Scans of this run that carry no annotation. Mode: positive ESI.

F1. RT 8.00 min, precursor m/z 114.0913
102.5097 32
102.9659 25
114.0900 100

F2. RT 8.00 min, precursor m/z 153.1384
108.0634 22
125.0789 23
135.0598 3
153.1381 100

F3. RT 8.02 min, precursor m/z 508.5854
173.0655 69
228.1254 88
229.1246 81
257.2994 100
274.8895 92
284.9206 62
356.7872 83
358.7714 45
407.1735 49
426.6639 91
439.8082 90
506.3397 78

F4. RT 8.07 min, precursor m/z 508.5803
222.0967 7
228.1221 8
256.2928 10
261.9842 3
316.8547 10
387.7705 8
391.0305 10
392.2549 3
402.9843 7
434.7958 8
445.1430 7
460.1745 9
461.2019 8
506.2010 3
506.5894 15
508.5776 100

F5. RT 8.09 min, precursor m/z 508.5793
98.9835 12
109.1048 17
161.1355 14
184.8886 7
223.8799 2
237.0241 9
272.2712 13
281.2397 5
297.0874 6
300.8066 10
469.0130 5
508.5806 100

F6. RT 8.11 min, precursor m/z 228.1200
95.0830 19
142.9681 13
163.9642 16
165.1649 14
186.9496 12
201.0974 4
209.1994 11
210.8179 14
226.2129 14
228.1208 100

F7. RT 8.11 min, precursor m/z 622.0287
117.0929 13
214.0661 6
247.9153 8
254.9207 11
290.9460 5
290.9857 6
298.3182 6
312.9334 6
344.1488 8
351.9488 5
352.9603 7
353.9528 7
393.9729 8
397.7459 6
406.7429 6
409.7699 11
521.7095 7
558.0230 6
582.9866 5
585.6453 5
619.5629 8
622.0326 100

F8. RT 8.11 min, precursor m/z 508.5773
192.0694 6
216.0097 8
257.3024 5
270.0754 2
270.2347 2
270.8992 1
309.2033 4
313.2106 4
379.9713 5
411.3877 2
424.7375 4
432.6737 4
434.0041 5
483.6960 2
505.1716 3
505.2301 8
506.3334 3
508.5782 100

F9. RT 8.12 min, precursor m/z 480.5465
98.9863 20
208.9613 5
222.9367 13
225.0559 15
228.1128 8
286.0716 20
312.7766 12
347.7968 8
435.2838 11
441.0262 11
442.2745 10
467.6963 11
478.0092 15
478.5378 4
480.5491 100

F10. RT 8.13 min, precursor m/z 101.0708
89.0010 14
101.0691 100

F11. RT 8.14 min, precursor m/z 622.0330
224.9128 7
228.1168 13
247.9503 6
267.9366 12
284.8076 6
289.2014 8
298.3425 6
331.8929 9
351.9476 6
365.3088 12
370.8967 9
393.9738 17
411.9821 11
455.9833 7
457.9943 11
540.0078 15
558.0223 9
566.6306 17
619.0897 7
619.4927 10
619.6950 16
622.0278 100

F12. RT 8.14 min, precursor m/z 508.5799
98.9823 13
228.1143 14
229.1147 12
242.9349 14
248.0153 16
249.2748 12
277.0346 7
295.0607 12
310.3038 11
359.1913 9
362.9411 7
403.1253 18
409.0949 12
421.7548 7
425.9851 9
429.3166 8
436.4010 6
437.4655 6
495.8518 8
506.0839 11
506.5619 12
508.5825 100

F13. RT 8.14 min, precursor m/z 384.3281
131.0787 65
213.8700 21
229.1440 100
342.7641 73
347.1563 52
347.1843 66
357.9525 24
367.3390 71

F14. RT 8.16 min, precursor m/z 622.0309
174.1718 4
204.9821 10
231.9346 4
245.9338 4
252.9294 3
267.0899 6
274.9300 13
334.9413 10
340.0519 6
342.1379 6
346.7597 3
356.7773 4
362.9119 5
373.9496 4
395.9757 5
477.9904 12
501.6935 5
525.1356 4
540.0143 7
558.0298 3
620.1782 3
622.0298 100

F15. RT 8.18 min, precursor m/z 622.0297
137.1294 8
148.9331 10
158.9651 10
166.9582 6
248.9719 6
249.9300 7
268.8056 8
271.3178 8
289.9472 7
351.9617 10
375.9607 8
455.9871 6
477.9922 7
478.9891 9
512.0497 7
541.0278 10
556.9268 7
598.8833 7
599.5742 9
601.0521 6
619.7112 6
622.0289 100

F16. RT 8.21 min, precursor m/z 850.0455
117.0873 11
208.8263 7
267.9890 9
270.9844 8
277.0642 6
299.9287 15
359.9347 8
409.8547 7
411.2257 6
431.9577 10
450.7116 7
471.9569 7
479.9894 8
487.9170 6
643.0375 8
675.9819 12
691.5724 6
694.4916 7
789.1487 8
808.0005 100
808.9876 7
809.2905 10

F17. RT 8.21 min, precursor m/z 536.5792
158.9847 63
228.1096 100
265.8311 79
273.7847 74
274.7959 46
282.2644 71
296.3300 51
298.3401 87
504.2483 48
517.3478 25
534.5767 44
535.0445 92

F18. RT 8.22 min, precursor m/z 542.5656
107.9652 3
184.8895 2
225.0784 3
283.0369 5
299.3338 4
323.1317 2
335.1725 3
375.2412 3
382.7074 2
382.8886 3
386.9111 4
527.5767 4
539.5890 3
540.5465 9
540.6243 2
542.5660 100

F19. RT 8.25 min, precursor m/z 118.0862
76.9350 8
118.0843 100

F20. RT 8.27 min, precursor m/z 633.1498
113.0723 12
197.0183 9
225.0414 16
228.1168 7
266.0728 8
269.0502 8
281.2424 5
285.8087 8
301.1062 10
306.2476 2
307.2695 10
344.0205 6
355.0622 14
372.1028 8
373.0975 19
382.9934 13
503.3970 8
554.7839 11
555.6345 14
595.1063 7
631.5992 16
633.1539 100

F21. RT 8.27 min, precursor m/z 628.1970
177.1148 16
207.0241 10
223.0587 10
264.0854 14
265.0168 10
267.9937 14
279.1978 10
281.0493 24
285.0228 13
287.0070 23
298.0895 10
299.0744 23
308.0077 10
355.0697 58
371.1051 100
372.0996 23
373.0987 8
392.3119 9
430.1006 14
437.9239 11
445.1254 15
594.1496 11

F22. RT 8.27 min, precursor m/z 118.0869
117.9595 16
118.0619 11
118.0863 100

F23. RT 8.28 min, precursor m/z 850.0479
115.1127 29
117.0918 31
175.1417 14
175.9907 13
231.1893 13
269.9390 17
289.2007 13
304.8144 14
318.9218 18
359.9580 16
384.9702 16
407.3026 18
425.3118 13
447.2849 14
550.8698 19
563.9871 14
576.3855 17
676.9929 15
807.9994 100
809.0187 29
847.9389 26
850.0462 97

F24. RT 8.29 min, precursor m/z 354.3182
75.0262 3
79.0211 3
97.0990 3
103.0592 3
111.1180 3
113.0770 5
117.0714 3
129.0717 3
147.0852 3
161.1401 3
185.0253 4
252.8742 3
254.2295 3
295.2802 2
313.2956 19
314.2900 3
331.3004 57
331.3500 3
332.3050 24
333.3118 3
336.3081 5
354.3198 100

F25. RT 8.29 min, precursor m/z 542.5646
196.9438 4
264.2702 4
268.9874 3
269.2445 3
298.3481 7
299.3474 3
302.0713 3
350.0309 4
357.9926 3
434.7690 3
439.7870 1
469.3761 2
472.8533 2
533.3958 3
539.5870 3
540.5770 9
542.5679 100

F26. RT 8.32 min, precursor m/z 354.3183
75.0273 4
99.0617 14
112.1271 7
127.0904 4
131.0829 5
142.0613 5
143.0878 4
151.0996 4
171.0986 4
261.2197 5
293.2753 4
296.3004 4
313.2853 13
313.3172 4
314.2974 6
329.2818 5
331.3060 56
332.3035 16
333.2998 5
336.3123 4
349.3199 5
354.3176 100

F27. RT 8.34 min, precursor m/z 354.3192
95.0881 12
99.0621 19
101.0401 10
105.0690 9
117.0685 12
140.0851 12
154.1024 13
155.1241 13
197.0759 18
239.8836 10
245.2367 11
249.2577 13
254.8606 15
264.2615 12
290.8893 13
293.8300 8
295.2827 15
312.3198 5
313.2967 22
331.2992 73
332.3073 35
354.3180 100

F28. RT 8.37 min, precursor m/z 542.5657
217.1109 2
228.1178 5
285.2896 3
290.2800 4
298.3680 1
343.2105 2
369.1498 1
382.7771 2
499.3908 3
504.6720 2
526.5385 1
538.4633 2
539.6106 2
540.5396 3
542.5667 100

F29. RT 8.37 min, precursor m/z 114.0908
101.6416 5
101.7474 3
114.0927 100

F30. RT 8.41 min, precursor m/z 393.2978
82.9448 10
123.1089 7
158.0118 8
166.0603 7
167.0672 13
184.0762 6
216.1313 10
226.0748 5
226.1061 13
228.1210 9
256.8644 6
284.9536 6
336.3319 6
345.7708 7
351.0023 5
372.8352 7
391.0358 8
393.2962 100

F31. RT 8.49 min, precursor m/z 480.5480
98.9856 14
187.0729 10
215.1061 11
215.2527 7
216.9205 8
254.2829 10
262.0103 10
264.8498 8
282.9678 7
298.3380 4
303.8142 5
307.7700 7
409.7247 12
413.9938 8
431.9995 5
439.0017 5
439.1800 7
440.8868 6
464.4118 9
477.3408 6
478.4009 5
480.5537 100

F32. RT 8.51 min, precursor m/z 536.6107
87.0592 11
98.9853 17
208.8798 10
214.9896 11
223.0185 11
226.1116 16
270.3113 16
273.7974 9
274.7984 8
282.2857 15
284.3255 8
298.3496 25
299.2989 12
318.7871 12
376.7259 8
376.7455 13
406.7847 16
444.9686 9
462.9352 9
471.7885 13
518.4984 20
536.6123 100

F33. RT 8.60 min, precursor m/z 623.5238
175.1380 4
227.9308 7
228.1181 9
230.1024 4
247.0819 4
271.9345 4
271.9589 4
284.8162 6
291.9394 5
328.1827 4
331.9513 3
333.9461 4
397.3297 4
413.9740 4
414.0905 4
475.9828 7
540.0049 9
605.0907 6
614.7446 4
621.7177 9
621.8758 5
623.5242 100

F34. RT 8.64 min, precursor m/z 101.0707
100.0760 13
101.0706 100

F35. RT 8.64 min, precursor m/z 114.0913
113.0885 14
114.0933 100
114.1766 4

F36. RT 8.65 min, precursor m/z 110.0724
99.5143 36
110.0739 100

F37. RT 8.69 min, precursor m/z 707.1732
87.0427 4
181.9433 3
223.0650 5
225.0466 5
268.9959 3
281.0520 6
284.0479 3
287.0023 6
299.0834 4
357.0723 3
359.0507 5
371.0995 5
372.1011 3
374.1047 6
430.0835 5
433.0742 3
445.1200 4
446.1178 3
467.9561 3
521.1302 3
538.9460 3
707.1690 100

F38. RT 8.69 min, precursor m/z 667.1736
217.1053 15
225.0418 15
228.1201 23
266.9986 22
284.8101 20
285.0146 19
295.0995 16
299.0669 20
300.0642 18
341.0201 21
355.0720 50
356.0693 27
359.0273 60
429.0909 100
430.0868 88
431.0909 37
432.0996 26
445.1284 23
643.5791 15
664.5510 14
664.6140 32
664.6614 15

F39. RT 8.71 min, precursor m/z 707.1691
90.0611 8
224.0589 7
225.0383 6
228.1218 8
229.1246 6
265.0114 6
286.0071 5
287.0035 6
294.0812 5
299.0504 12
355.0743 6
362.0275 5
365.1505 6
371.1084 6
372.1060 18
389.2388 6
415.0247 5
429.0840 5
447.1368 8
456.8857 5
566.6240 5
707.1711 100

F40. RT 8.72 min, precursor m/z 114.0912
113.0674 2
114.0320 22
114.0715 10
114.0921 100

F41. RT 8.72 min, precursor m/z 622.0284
90.9804 9
191.1211 6
191.9635 9
202.0983 5
224.9134 5
229.1042 9
245.9334 6
248.9225 8
249.9317 10
267.9382 6
330.9651 8
352.1541 6
413.9669 7
453.9964 5
465.7910 5
484.3377 7
514.0213 10
558.0203 6
569.8904 5
619.6744 5
620.1373 6
622.0273 100

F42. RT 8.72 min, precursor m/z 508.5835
115.9663 78
168.1119 56
225.0621 60
256.2937 82
309.0782 91
324.9381 55
359.8000 65
369.7994 68
373.0154 73
393.2175 70
408.1013 60
433.3548 100
436.8867 52
462.9143 75

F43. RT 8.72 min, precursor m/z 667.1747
228.1182 63
229.1246 53
266.0745 40
267.0068 39
285.0046 39
291.8403 31
295.0961 31
312.2939 36
313.1219 33
320.0172 26
331.0891 31
344.8782 29
359.0358 39
361.0423 50
384.3806 27
402.1867 33
429.0888 100
430.0995 28
484.9105 26
492.2349 28
664.5688 36
664.6322 46

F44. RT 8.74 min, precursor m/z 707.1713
87.0808 14
175.1337 11
176.1437 9
227.0419 9
228.1228 29
228.1732 9
229.1220 10
230.1307 11
233.1746 9
252.9681 13
266.2794 10
266.9937 13
291.0977 8
360.0167 15
374.1071 15
447.1130 11
465.3370 11
486.4111 9
551.3693 10
644.2676 9
667.5682 8
707.1740 100

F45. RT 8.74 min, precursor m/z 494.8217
80.9565 24
82.9456 33
121.0128 44
127.1486 36
183.0476 44
190.9117 29
228.1201 25
239.2315 30
244.8168 30
265.1817 40
273.8029 29
294.3250 36
310.8089 39
317.7925 39
318.7944 31
327.8986 29
377.7975 31
409.7888 24
467.8226 16
471.7916 21
475.4200 21
492.5555 100

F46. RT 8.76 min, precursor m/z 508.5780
82.9439 7
228.1171 19
229.1243 7
256.3006 8
281.2865 3
284.3247 7
284.8087 6
298.3467 6
302.8082 9
320.0225 3
401.9685 9
449.8299 2
466.9965 7
468.4636 1
470.0254 3
504.2253 2
508.5830 100

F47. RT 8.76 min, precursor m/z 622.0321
90.9786 13
190.9258 8
228.1161 11
230.1250 6
249.9002 7
272.9294 7
284.8112 8
286.0774 7
288.9445 10
298.3480 6
302.8235 8
309.9506 8
315.1920 7
349.1497 10
370.0256 6
380.0542 8
477.9853 25
506.4113 7
516.1389 10
540.0076 17
618.8453 12
622.0304 100

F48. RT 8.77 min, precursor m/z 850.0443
117.0914 22
167.0756 33
173.1551 25
208.0318 23
245.9419 41
269.8135 30
270.2047 23
305.0149 26
308.0295 21
310.0476 27
319.9323 36
341.0016 21
350.9933 26
442.9889 28
465.3312 22
543.9473 21
657.4344 32
679.2548 20
720.9728 21
787.0474 24
808.0071 100
850.0397 61

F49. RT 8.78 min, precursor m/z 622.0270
190.9115 6
194.0305 9
221.9790 8
228.1265 16
248.9166 10
267.1124 8
271.9219 6
285.9586 8
289.9819 6
336.0612 10
398.9394 9
415.9665 13
420.2443 8
443.2943 8
455.9983 10
465.9256 6
475.9843 7
540.0150 6
562.5172 11
564.6120 6
565.6066 7
622.0334 100

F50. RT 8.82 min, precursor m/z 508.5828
163.9167 6
199.1329 4
222.8853 3
228.1195 4
232.0647 4
256.3057 3
270.3068 4
284.3364 6
284.8122 4
298.3237 3
300.2898 5
308.7580 4
343.7708 6
354.9500 4
385.1680 3
403.2209 4
421.0024 4
448.4449 7
450.7961 3
470.0623 6
470.3101 3
508.5806 100

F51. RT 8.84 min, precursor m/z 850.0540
115.0805 13
228.1263 11
267.0006 11
285.0144 10
289.9425 14
318.9646 13
355.0611 15
416.9776 10
439.2245 10
441.2349 10
459.9310 11
560.5164 13
563.9680 17
569.3826 14
585.0095 10
621.4796 10
626.8777 10
676.0035 10
682.8827 10
684.1235 13
807.9955 100
847.5901 12

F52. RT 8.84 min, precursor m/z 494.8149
101.0715 22
121.0155 15
285.8135 22
290.7902 17
291.8137 15
296.0158 17
298.3489 18
306.0613 16
310.9967 14
318.7983 27
337.3572 25
381.7914 16
411.1284 16
441.8050 18
453.7894 15
457.9946 21
465.7975 15
475.4291 21
487.8024 21
489.7641 20
489.8056 40
492.5535 100

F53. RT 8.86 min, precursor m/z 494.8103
176.9258 28
204.0001 27
210.8880 28
213.7973 53
228.1206 74
228.1639 27
270.3148 23
310.0258 30
312.2999 27
318.7898 61
334.3232 44
363.7790 26
370.9762 27
427.8040 24
437.3302 42
444.8138 23
451.1006 24
452.9888 28
471.8015 23
475.4048 28
489.7971 89
492.5492 100

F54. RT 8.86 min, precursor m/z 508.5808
98.9816 4
126.0918 6
151.1129 5
180.8699 8
196.8657 5
228.1177 4
243.2280 5
298.3488 5
303.7990 6
306.8251 5
335.7270 3
339.2537 6
378.1308 4
402.7473 2
424.7950 7
441.0476 4
464.7649 3
479.9170 3
484.4398 1
484.7120 3
506.2769 4
508.5793 100

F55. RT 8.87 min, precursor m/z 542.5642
156.1498 2
210.1290 2
220.0689 2
281.2900 2
282.2925 2
283.2769 4
284.2841 5
285.2843 2
288.2658 2
289.2708 1
290.2821 4
298.3512 2
299.3488 2
326.9506 2
347.1382 2
461.4659 2
475.3792 1
499.3936 1
539.5396 5
540.4175 1
540.5422 4
542.5646 100

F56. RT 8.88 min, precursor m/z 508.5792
97.0902 9
228.1253 7
256.8792 9
258.9336 4
282.8169 6
284.3325 7
299.3474 7
301.0193 11
373.1331 9
429.3163 2
445.0333 5
485.7054 3
485.8145 7
506.4126 6
506.5071 11
506.8708 5
506.9306 2
508.5836 100

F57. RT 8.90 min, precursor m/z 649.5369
205.0924 6
228.1182 4
230.1216 4
282.2835 5
285.1506 7
289.2941 5
313.0933 7
365.9617 4
473.2969 5
485.2455 3
520.1304 2
542.5020 7
646.4805 4
647.2969 5
649.5366 100

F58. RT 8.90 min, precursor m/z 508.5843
179.1478 6
190.8855 6
227.1273 9
228.1196 9
263.2315 2
266.2581 8
284.3238 4
301.0570 7
320.0189 4
385.1396 3
395.2987 8
398.8125 4
405.2952 3
416.9741 7
423.2151 5
451.8452 1
508.5778 100

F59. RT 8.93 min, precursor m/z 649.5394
82.9422 4
190.9115 6
209.1497 4
228.1208 10
240.7995 5
280.0677 3
325.0402 5
349.8600 3
395.2151 5
485.8927 4
557.5168 4
561.4576 3
587.2064 4
591.4556 4
646.5912 6
649.5417 100

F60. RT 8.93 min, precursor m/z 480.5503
158.9837 10
210.9320 7
229.1213 15
277.1739 8
280.0647 7
280.8012 7
300.7957 6
301.0594 12
336.1390 3
365.1998 11
366.8395 12
380.1021 6
427.1830 12
441.3001 11
442.3495 14
444.2437 9
478.4263 10
480.5522 100

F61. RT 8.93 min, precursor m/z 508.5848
142.1256 3
169.0654 8
182.1601 8
189.9410 6
210.1792 6
262.1382 4
268.3055 6
310.3107 3
348.9743 10
422.8155 7
423.2311 6
425.9926 6
460.1904 2
464.3835 6
493.4318 5
508.5802 100

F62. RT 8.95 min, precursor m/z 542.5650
181.0946 2
201.1085 1
228.1165 2
229.1192 3
276.0487 2
285.2764 3
290.2833 4
291.2190 3
291.2863 4
310.0383 2
314.0001 2
339.1538 2
345.0627 2
359.1463 2
377.1930 2
389.2527 2
438.9884 3
519.3247 1
539.5413 6
539.6493 2
540.8170 1
542.5645 100

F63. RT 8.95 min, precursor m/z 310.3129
80.9510 88
123.1187 28
167.1843 71
183.1236 78
205.0562 38
225.1348 100
264.2428 24
272.9053 57
283.0796 48

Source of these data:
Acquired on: maXis
Sample: run type: blank
Data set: skin swabs
Accession: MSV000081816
